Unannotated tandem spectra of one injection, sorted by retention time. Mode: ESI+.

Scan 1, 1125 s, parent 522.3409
311.1959 <4> 331.1819 <4> 335.2321 <5> 353.2468 <18> 354.2391 <7> 355.2457 <8> 370.2006 <4> 373.2443 <4>
438.2934 <10> 439.2945 <7> 451.2779 <13> 469.2949 <100> 470.2928 <30> 471.3020 <8> 474.3143 <4> 475.3158 <6>
505.3049 <8> 520.2165 <5>

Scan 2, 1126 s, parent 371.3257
105.0633 <3> 119.0841 <4> 268.1375 <3> 268.2587 <100> 269.2640 <22> 309.1658 <5> 317.2119 <4> 330.1554 <3>
335.2329 <6> 336.2320 <5> 337.2277 <5> 353.2372 <19> 354.2461 <8> 355.2542 <20>

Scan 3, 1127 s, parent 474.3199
105.0672 <6> 107.0804 <4> 301.2157 <20> 317.2271 <4> 335.2350 <7> 353.2457 <13> 354.2517 <3> 402.2740 <14>
420.2922 <48> 421.2869 <11> 436.4043 <3> 438.2992 <100> 439.3026 <34> 440.3010 <3> 454.4213 <6> 456.2999 <3>
472.4276 <10>

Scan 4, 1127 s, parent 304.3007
91.0494 <7> 92.0505 <1> 95.0812 <1> 105.0589 <1> 106.0292 <1> 110.0943 <1> 114.0842 <1> 117.0679 <1>
130.0567 <1> 131.0593 <1> 250.0276 <1> 259.1275 <4> 260.1330 <1> 267.2152 <2> 271.1102 <1> 286.1832 <1>
287.2084 <15> 304.2970 <100>

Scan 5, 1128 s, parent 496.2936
105.0562 <13> 272.1256 <10> 283.2592 <10> 304.1667 <11> 335.2409 <17> 353.2354 <25> 371.2602 <34> 372.2733 <10>
415.2883 <10> 425.3150 <10> 435.2476 <9> 443.3134 <22> 444.3188 <17> 445.3383 <15> 478.2805 <11> 494.2231 <12>
494.4034 <15> 496.2949 <100>

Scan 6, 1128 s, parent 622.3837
103.0338 <58> 119.0743 <32> 269.1051 <36> 335.1929 <31> 337.2361 <34> 342.1918 <32> 355.2639 <39> 371.2227 <36>
373.2687 <31> 429.2679 <39> 476.2015 <35> 485.3113 <35> 578.9272 <72> 590.3084 <35> 605.3267 <65> 607.3373 <32>
619.3096 <35> 620.3472 <100>

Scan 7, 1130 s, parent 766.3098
266.0796 <10> 277.1279 <7> 304.1716 <5> 321.1857 <4> 323.1315 <12> 353.2271 <3> 365.2119 <5> 430.2020 <5>
469.2046 <3> 496.2231 <4> 513.2482 <6> 526.3182 <3> 575.3354 <5> 649.2474 <29> 650.2495 <13> 748.3560 <3>
764.2885 <4> 766.3064 <100>

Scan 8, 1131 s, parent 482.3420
93.0612 <4> 110.0959 <4> 147.1172 <4> 291.2024 <4> 302.0891 <3> 337.2541 <16> 339.2646 <5> 355.2622 <28>
356.2642 <7> 373.2744 <4> 428.3177 <11> 429.3013 <100> 430.3027 <27> 431.3091 <6> 445.3126 <4> 447.3089 <28>
448.3144 <6> 465.3085 <6>

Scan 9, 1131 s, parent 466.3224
105.0576 <22> 335.2347 <25> 336.2347 <18> 337.2512 <13> 353.2452 <85> 354.2434 <17> 355.2603 <100> 356.2633 <14>
371.2607 <52> 372.2614 <13> 395.2768 <13> 397.2991 <38> 411.2781 <12> 413.2769 <52> 415.2981 <49> 429.2985 <35>
430.3026 <19> 431.2908 <34>

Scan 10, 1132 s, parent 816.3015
293.1100 <10> 394.1405 <9> 395.1826 <8> 396.1787 <8> 405.2721 <10> 421.1677 <9> 440.1341 <9> 452.1556 <9>
453.1572 <16> 454.1635 <14> 466.1778 <31> 467.1808 <16> 599.1129 <8> 641.2379 <91> 642.2408 <100> 643.2357 <31>
703.3030 <10> 802.2999 <14>

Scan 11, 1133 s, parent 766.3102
266.0782 <5> 267.0753 <3> 277.1258 <9> 294.1488 <5> 304.1657 <3> 321.1929 <3> 323.1358 <11> 324.1502 <3>
348.1886 <3> 365.2100 <5> 430.2010 <5> 442.1575 <3> 457.2091 <4> 501.2349 <5> 513.2368 <9> 649.2460 <28>
650.2482 <12> 766.3052 <100>

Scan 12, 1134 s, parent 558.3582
98.0884 <6> 107.0726 <6> 121.0921 <6> 335.2303 <14> 353.2447 <76> 354.2496 <16> 369.2319 <9> 371.2546 <100>
372.2586 <23> 373.2667 <6> 380.3246 <9> 382.3416 <38> 383.3503 <18> 389.2557 <8> 505.2980 <14> 523.2952 <10>
555.3954 <13> 556.3840 <9>

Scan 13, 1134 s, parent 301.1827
91.0478 <11> 95.0813 <2> 98.0506 <2> 104.0417 <2> 105.0457 <2> 109.0900 <4> 116.0596 <2> 117.0586 <2>
118.0392 <3> 119.0788 <2> 128.0607 <2> 131.0779 <4> 134.0596 <2> 225.1901 <2> 255.1797 <5> 256.1710 <5>
257.1416 <3> 301.1794 <100>

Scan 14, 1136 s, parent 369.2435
91.0523 <18> 105.0872 <18> 144.0697 <16> 268.2580 <29> 281.1838 <26> 291.2051 <17> 293.1919 <23> 299.1979 <51>
300.1931 <17> 311.1954 <91> 323.2128 <18> 333.2184 <79> 334.2292 <22> 351.2297 <100> 352.2339 <30> 353.2394 <81>
354.2420 <28> 367.1769 <23>

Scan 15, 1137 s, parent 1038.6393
258.1160 <10> 300.1999 <9> 353.2397 <8> 371.2112 <16> 381.2341 <8> 399.2388 <16> 400.2490 <10> 409.2696 <9>
426.2906 <9> 452.2904 <11> 470.2750 <19> 524.3247 <10> 541.3373 <9> 542.3204 <11> 552.3325 <26> 574.3232 <21>
575.3198 <8> 1038.6244 <100>

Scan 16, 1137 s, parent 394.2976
91.0449 <4> 105.0663 <4> 107.0803 <4> 119.0822 <6> 130.0689 <7> 271.1995 <3> 295.2456 <6> 313.2525 <10>
323.2338 <29> 324.2391 <7> 331.1934 <3> 341.2449 <100> 342.2414 <22> 359.2551 <54> 360.2629 <14>

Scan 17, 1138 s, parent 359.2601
91.0471 <10> 103.0528 <13> 105.0648 <12> 107.0842 <12> 119.0775 <10> 123.0833 <9> 265.2031 <7> 289.2140 <11>
297.2975 <8> 299.2521 <12> 301.1959 <9> 307.2005 <8> 313.2590 <13> 323.2397 <40> 324.2305 <10> 341.2449 <100>
342.2474 <24> 343.2671 <14>

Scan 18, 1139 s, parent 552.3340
285.1846 <11> 335.2292 <8> 347.2281 <12> 353.2465 <10> 355.2523 <8> 365.2480 <23> 371.2549 <17> 378.3124 <17>
380.3303 <27> 480.2989 <19> 481.2878 <17> 498.2981 <100> 499.2979 <27> 516.3047 <84> 517.3175 <32> 534.3189 <34>
535.3315 <20> 550.3585 <8>

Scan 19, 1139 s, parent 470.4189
95.0796 <4> 105.0627 <4> 119.0752 <3> 273.0856 <3> 315.2146 <3> 408.3920 <5> 411.3158 <3> 415.3295 <4>
423.3572 <3> 434.3931 <9> 435.3927 <3> 436.4029 <4> 452.4050 <38> 453.4089 <12> 454.4067 <5> 455.4325 <3>
468.2764 <7> 470.4169 <100>

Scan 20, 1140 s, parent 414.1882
105.0559 <53> 117.0596 <35> 125.0549 <39> 268.0945 <60> 321.1921 <49> 332.2485 <55> 342.2211 <44> 359.2336 <58>
361.1321 <84> 362.1142 <42> 377.1142 <65> 377.2445 <100> 397.1818 <52> 398.2897 <45> 399.1980 <45> 403.1100 <47>
412.2669 <96> 412.3691 <79>

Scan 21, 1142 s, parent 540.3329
91.0487 <6> 105.0705 <7> 315.2061 <4> 333.2167 <6> 334.2329 <5> 351.2303 <30> 352.2372 <4> 353.2397 <8>
355.2725 <8> 367.1848 <5> 369.2446 <100> 370.2443 <16> 371.2531 <10> 387.2528 <61> 388.2459 <10> 389.2374 <6>
487.3295 <5> 506.4413 <5>

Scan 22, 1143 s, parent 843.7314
96.0873 <49> 105.0415 <40> 109.0978 <54> 387.3210 <40> 424.3084 <82> 426.3443 <40> 436.1915 <43> 438.2966 <56>
455.2959 <62> 456.1406 <46> 457.2393 <71> 467.1786 <62> 668.2916 <71> 669.2802 <75> 700.6321 <91> 736.6519 <100>
754.6519 <40> 773.6709 <73>

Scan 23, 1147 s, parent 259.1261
91.0477 <15> 95.0661 <13> 97.0219 <21> 103.0452 <22> 105.0449 <12> 115.0507 <34> 119.0824 <16> 121.0665 <17>
128.0397 <20> 130.0716 <28> 135.0329 <5> 143.0819 <13> 149.1339 <16> 255.1099 <14> 255.1715 <19> 256.0107 <7>
256.1003 <46> 259.1245 <100>

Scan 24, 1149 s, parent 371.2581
105.0644 <29> 109.0910 <12> 119.0809 <8> 143.0833 <7> 265.1916 <7> 277.1978 <10> 307.2463 <16> 308.2464 <7>
317.2155 <17> 325.2492 <100> 326.2579 <21> 335.2316 <27> 336.2426 <8> 353.2565 <30> 354.2555 <18> 355.2654 <16>
369.1181 <8> 371.2532 <53>

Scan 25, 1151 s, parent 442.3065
265.1573 <10> 266.1598 <3> 343.2050 <100> 344.2076 <24> 345.2071 <3> 405.2534 <4> 442.3097 <17>

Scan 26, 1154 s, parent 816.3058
296.2986 <11> 356.3115 <23> 394.1551 <20> 395.1505 <16> 407.1560 <11> 420.1854 <11> 427.2318 <14> 429.2453 <9>
452.1610 <16> 453.1692 <15> 454.1729 <45> 455.1752 <16> 466.1747 <28> 467.1711 <19> 641.2363 <85> 642.2401 <100>
643.2429 <25> 816.3165 <26>

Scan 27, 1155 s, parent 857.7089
121.0982 <27> 259.1227 <37> 296.2963 <17> 356.3106 <35> 434.2007 <80> 440.2037 <23> 442.1505 <16> 472.1346 <100>
472.2779 <16> 473.1726 <29> 641.2653 <30> 731.6240 <18> 732.6228 <38> 750.6503 <57> 751.6357 <44> 768.6469 <44>
769.6849 <22> 787.6724 <21>

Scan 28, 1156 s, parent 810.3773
259.1091 <19> 296.2918 <57> 297.2840 <28> 300.0817 <22> 345.1596 <41> 346.1164 <21> 348.1553 <21> 356.3011 <49>
371.1216 <20> 420.1568 <19> 424.4339 <21> 431.1810 <20> 449.1842 <46> 456.1675 <100> 461.1581 <19> 473.1387 <22>
517.2476 <20> 529.2535 <23>

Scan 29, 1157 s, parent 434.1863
115.0528 <14> 130.0625 <41> 131.0641 <3> 142.0639 <39> 143.0696 <7> 160.0745 <9> 188.0704 <4> 256.0993 <16>
257.1053 <31> 258.1098 <13> 259.1212 <100> 260.1259 <18> 271.1215 <7> 273.1366 <13> 317.1261 <37> 318.1305 <8>
369.2410 <3> 401.2645 <4>

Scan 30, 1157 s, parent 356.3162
296.2932 <73> 297.2965 <17> 356.3133 <100>

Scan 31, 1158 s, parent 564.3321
130.0628 <11> 335.2336 <14> 336.2369 <4> 353.2462 <44> 354.2494 <11> 371.2563 <100> 372.2599 <23>

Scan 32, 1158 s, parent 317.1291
91.0503 <24> 105.0613 <64> 106.0647 <22> 113.0571 <75> 128.0136 <21> 144.0891 <23> 251.2095 <21> 256.1034 <23>
257.1082 <100> 267.1885 <22> 269.1123 <55> 270.1145 <27> 271.1335 <54> 273.1253 <58> 283.1783 <37> 299.1466 <38>
306.1762 <21> 315.2106 <54>

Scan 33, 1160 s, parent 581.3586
130.0632 <15> 335.2350 <10> 336.2415 <4> 353.2469 <41> 354.2480 <14> 355.2519 <4> 371.2573 <100> 372.2607 <30>
373.2643 <8> 546.3239 <3> 564.3322 <5>

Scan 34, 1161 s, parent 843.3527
356.2920 <13> 371.2784 <16> 403.2348 <12> 411.2473 <23> 412.2695 <15> 421.2658 <16> 424.3019 <14> 427.2848 <24>
441.2540 <14> 454.1914 <18> 455.1722 <23> 456.1722 <100> 457.1595 <32> 494.2105 <13> 641.2171 <41> 642.2494 <50>
668.3024 <17> 669.2686 <21>

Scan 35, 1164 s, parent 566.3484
105.0703 <3> 107.0852 <4> 119.0806 <3> 130.0627 <20> 131.0659 <3> 335.2337 <3> 337.2531 <5> 353.2462 <11>
355.2625 <100> 356.2650 <27> 357.2784 <3> 371.2566 <29> 372.2615 <8> 373.2728 <49> 374.2737 <14>

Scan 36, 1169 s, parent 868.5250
119.0827 <45> 281.1954 <10> 356.3041 <10> 373.2660 <16> 415.2134 <100> 416.2127 <90> 417.2118 <50> 432.2278 <51>
433.2210 <38> 434.2843 <11> 454.3293 <34> 462.3133 <11> 466.1581 <11> 481.2181 <16> 494.2719 <10> 541.3041 <15>
668.2664 <17> 669.5231 <11>

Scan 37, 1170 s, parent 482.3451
105.0633 <100> 275.1094 <52> 283.1628 <48> 311.2165 <42> 317.1423 <42> 335.1870 <45> 337.1567 <53> 353.2376 <57>
370.2485 <49> 381.2173 <52> 383.1917 <44> 416.1722 <43> 418.0550 <42> 431.2346 <51> 435.2600 <45> 447.2782 <64>
464.7574 <40> 480.3793 <75>

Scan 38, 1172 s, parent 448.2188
105.0583 <19> 130.0634 <9> 136.0639 <14> 155.0755 <16> 173.0685 <6> 241.1087 <11> 259.1191 <8> 327.1447 <14>
345.1537 <100> 346.1628 <10> 347.1394 <7> 356.1378 <6> 389.2031 <7> 415.2766 <8> 429.2737 <9> 431.1928 <67>
432.2041 <17> 446.3082 <77>

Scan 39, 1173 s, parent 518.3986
98.0899 <11> 380.3301 <39> 381.3373 <15> 382.3446 <36> 383.3487 <10> 516.3821 <100> 518.3958 <67>

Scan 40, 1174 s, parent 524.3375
95.0839 <1> 105.0654 <1> 107.0849 <1> 109.0537 <2> 120.0566 <1> 298.1805 <3> 335.2362 <1> 353.2436 <3>
355.2624 <11> 356.2633 <2> 371.2574 <2> 455.2975 <2> 471.3039 <5> 472.3141 <2> 492.3195 <1> 507.1672 <2>
522.3809 <2> 524.3334 <100>

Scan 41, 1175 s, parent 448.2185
136.0627 <7> 155.0704 <47> 173.0792 <4> 241.1115 <6> 259.1186 <8> 327.1403 <34> 328.1479 <10> 345.1576 <100>
346.1618 <16> 389.1828 <4> 431.1948 <65> 432.1973 <12> 433.1956 <3> 446.3062 <36> 448.2170 <19>

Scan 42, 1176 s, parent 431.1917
105.0682 <90> 107.0760 <75> 111.0775 <39> 119.0045 <40> 273.1085 <43> 293.1779 <43> 298.1137 <49> 302.1114 <41>
335.2375 <69> 345.1938 <42> 353.2435 <100> 369.1619 <45> 371.2585 <65> 381.2735 <89> 396.2924 <42> 399.2896 <63>
415.1810 <46> 429.2165 <57>

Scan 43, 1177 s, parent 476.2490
91.0471 <54> 141.0642 <43> 271.1108 <57> 304.1303 <49> 309.1892 <55> 345.1399 <67> 365.1961 <42> 366.1838 <45>
379.1289 <42> 379.3130 <43> 400.1861 <43> 405.2723 <87> 414.3234 <49> 458.2128 <48> 459.1338 <46> 461.2279 <63>
474.2344 <79> 474.4474 <100>

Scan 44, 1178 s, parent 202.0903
89.0373 <26> 91.0441 <34> 95.0819 <7> 103.0516 <34> 107.0825 <10> 113.0786 <23> 115.0506 <100> 115.9435 <6>
116.0658 <19> 117.0582 <29> 139.0967 <4> 140.0673 <18> 142.0622 <39>

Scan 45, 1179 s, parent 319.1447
103.0483 <20> 115.0487 <23> 116.0552 <7> 130.0630 <100> 131.0608 <6> 142.0614 <19> 144.0760 <7> 301.2257 <5>

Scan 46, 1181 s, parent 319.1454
103.0504 <17> 105.0581 <6> 115.0507 <23> 116.0537 <6> 130.0621 <100> 131.0673 <6> 142.0644 <11> 143.0721 <6>
144.0828 <5> 174.0875 <3> 301.2204 <3>

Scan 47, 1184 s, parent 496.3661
259.0742 <10> 303.1818 <14> 305.1487 <8> 319.1076 <10> 336.2193 <11> 343.0464 <9> 353.2466 <18> 355.2739 <15>
371.2536 <22> 416.2942 <9> 417.1664 <8> 435.2000 <9> 443.3290 <11> 459.3132 <10> 463.2661 <14> 481.2655 <11>
494.3296 <13> 496.3601 <100>

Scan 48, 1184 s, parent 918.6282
355.2595 <51> 356.2659 <51> 357.2659 <24> 373.2787 <6> 374.2750 <7> 413.2658 <6> 415.2816 <4> 416.2864 <5>
468.3333 <65> 469.3338 <100> 470.3347 <64> 471.3399 <10> 473.2820 <30>

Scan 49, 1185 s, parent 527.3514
105.0583 <5> 107.0841 <9> 121.0718 <17> 335.2435 <16> 353.2401 <15> 355.2586 <23> 356.2729 <11> 371.3574 <6>
473.3239 <11> 491.3274 <38> 492.3198 <17> 493.3455 <8> 509.3141 <17> 510.3141 <8> 511.3372 <8> 524.3438 <19>
525.3370 <29> 527.3493 <100>

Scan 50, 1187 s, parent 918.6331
337.2407 <4> 338.2521 <4> 355.2627 <64> 356.2661 <75> 357.2694 <29> 358.2724 <4> 373.2699 <10> 374.2772 <8>
375.2834 <5> 412.2473 <6> 413.2680 <5> 415.2870 <5> 416.2772 <6> 468.3317 <71> 469.3345 <100> 470.3381 <71>
471.3402 <10> 473.2850 <32>

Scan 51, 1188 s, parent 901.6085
337.2551 <6> 355.2610 <90> 356.2653 <100> 357.2678 <37> 373.2735 <26> 374.2769 <32> 375.2769 <15> 415.2874 <36>
416.2856 <54> 417.2938 <21> 418.2914 <8> 434.2679 <5> 436.1918 <5> 452.3230 <8> 453.1751 <8> 468.3276 <24>
469.3336 <10> 473.2762 <8>

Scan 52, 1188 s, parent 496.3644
105.0658 <8> 106.0880 <7> 287.2502 <4> 291.1030 <4> 294.2132 <4> 319.0945 <5> 355.2607 <12> 356.3077 <5>
365.1290 <5> 434.2170 <5> 443.3047 <7> 445.2624 <8> 453.1893 <4> 461.3419 <5> 478.2731 <4> 481.2951 <11>
494.2911 <8> 496.3613 <100>

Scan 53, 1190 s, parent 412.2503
91.0441 <3> 105.0630 <6> 339.2592 <5> 355.2643 <15> 357.2773 <100> 358.2828 <49> 359.2814 <10> 376.2210 <5>
394.2508 <4> 412.2486 <6>

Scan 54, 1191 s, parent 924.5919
285.2367 <39> 328.0489 <34> 355.2660 <36> 358.2572 <34> 384.1853 <38> 385.2356 <34> 386.1436 <46> 401.1176 <36>
404.1913 <42> 463.2869 <34> 476.3205 <49> 481.2867 <41> 501.3277 <41> 533.3320 <66> 534.2983 <62> 536.3353 <100>
698.5034 <39> 801.5971 <34>

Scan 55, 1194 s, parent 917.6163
335.2324 <8> 336.2495 <5> 337.2462 <4> 353.2508 <14> 354.2468 <20> 355.2605 <48> 356.2680 <12> 357.2771 <17>
358.2787 <5> 371.2570 <97> 372.2611 <100> 373.2675 <88> 374.2737 <15> 389.2649 <5> 391.2782 <9> 527.3215 <4>

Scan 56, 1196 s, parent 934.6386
335.2327 <6> 336.2395 <7> 353.2465 <20> 354.2574 <16> 355.2631 <89> 356.2714 <28> 371.2534 <72> 372.2601 <73>
373.2681 <66> 374.2726 <13> 391.2820 <6> 411.2415 <15> 507.2959 <7> 542.3458 <37> 543.3502 <63> 544.3542 <100>
545.3665 <35> 547.2981 <46>

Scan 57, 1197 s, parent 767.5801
95.0819 <6> 326.1321 <8> 343.1779 <6> 355.2406 <6> 357.2753 <100> 358.1539 <6> 358.2872 <28> 359.1741 <12>
359.3024 <6> 371.2493 <15> 373.2350 <6> 374.2138 <8> 375.2548 <11> 376.1927 <6> 377.2254 <11> 406.1478 <6>
468.3401 <6> 731.4028 <6>

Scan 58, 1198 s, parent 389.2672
105.0648 <6> 107.0845 <5> 117.0610 <3> 317.2175 <4> 325.2417 <4> 335.2315 <15> 336.2282 <5> 353.2482 <58>
354.2520 <16> 355.2593 <4> 371.2551 <100> 372.2582 <25> 373.2525 <6>

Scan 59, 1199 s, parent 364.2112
103.0499 <39> 116.0511 <19> 123.0781 <23> 130.0586 <100> 131.0702 <19> 166.0607 <21> 249.0760 <20> 271.1201 <21>
274.1773 <21> 277.2207 <22> 299.1624 <25> 315.1520 <35> 321.2292 <21> 323.2521 <20> 345.2156 <24> 347.1523 <21>
348.2005 <29> 362.1773 <30>

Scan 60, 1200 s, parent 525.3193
335.2379 <5> 353.2449 <24> 354.2514 <6> 355.2590 <3> 371.2571 <100> 372.2589 <27> 373.2619 <3>

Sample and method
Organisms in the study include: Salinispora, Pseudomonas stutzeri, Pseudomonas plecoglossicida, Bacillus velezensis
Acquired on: micrOTOF-Q II
Preparation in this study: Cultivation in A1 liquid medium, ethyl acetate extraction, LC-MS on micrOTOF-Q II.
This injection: medium: A1 liquid medium; extract: ethyl acetate; material: culture extract
Dataset: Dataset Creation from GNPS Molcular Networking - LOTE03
